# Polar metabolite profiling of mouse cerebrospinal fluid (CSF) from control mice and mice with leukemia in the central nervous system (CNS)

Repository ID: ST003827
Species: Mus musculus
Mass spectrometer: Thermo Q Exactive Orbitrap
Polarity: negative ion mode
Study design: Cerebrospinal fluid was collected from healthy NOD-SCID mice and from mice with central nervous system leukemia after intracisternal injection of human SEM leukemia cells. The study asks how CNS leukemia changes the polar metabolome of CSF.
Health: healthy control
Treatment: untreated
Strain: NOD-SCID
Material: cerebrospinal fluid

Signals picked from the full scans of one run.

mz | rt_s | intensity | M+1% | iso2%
94.030 | 558 | 5.1e5 | - | -
342.062 | 558 | 4.9e5 | - | -
288.073 | 558 | 4.6e5 | - | -
289.037 | 558 | 4.6e5 | - | -
183.078 | 558 | 4.5e5 | - | -
444.047 | 558 | 4.5e5 | - | -
260.993 | 558 | 4.4e5 | - | -
110.991 | 558 | 4.4e5 | - | -
142.051 | 560 | 1.9e6 | - | -
102.028 | 560 | 1.7e6 | - | -
112.052 | 560 | 1.1e6 | - | -
113.036 | 560 | 9.4e5 | - | -
184.062 | 560 | 6.8e5 | - | -
172.062 | 560 | 5.6e5 | - | -
166.070 | 560 | 4.8e5 | - | -
304.037 | 560 | 4.7e5 | - | -
130.999 | 561 | 2.0e6 | - | -
341.073 | 561 | 1.4e6 | - | -
126.003 | 561 | 1.0e6 | - | -
197.996 | 561 | 9.9e5 | - | -
191.011 | 561 | 9.2e5 | - | -
198.986 | 561 | 8.4e5 | - | -
411.079 | 561 | 5.8e5 | - | -
118.023 | 561 | 5.1e5 | - | -
170.046 | 561 | 4.6e5 | - | -
469.121 | 561 | 4.4e5 | - | -
393.080 | 563 | 8.6e5 | - | -
165.067 | 563 | 4.7e6 | - | -
175.016 | 563 | 2.9e6 | - | -
175.014 | 563 | 1.2e6 | - | -
449.075 | 563 | 8.3e5 | 10 | -
201.021 | 563 | 8.3e5 | - | -
300.073 | 563 | 7.0e5 | - | -
318.052 | 563 | 5.7e5 | - | -
382.063 | 563 | 5.3e5 | - | -
188.020 | 563 | 4.7e5 | - | -
138.056 | 563 | 4.5e5 | - | -
319.048 | 564 | 2.1e6 | - | -
307.067 | 564 | 1.6e6 | - | -
349.059 | 565 | 4.1e6 | 8 | -
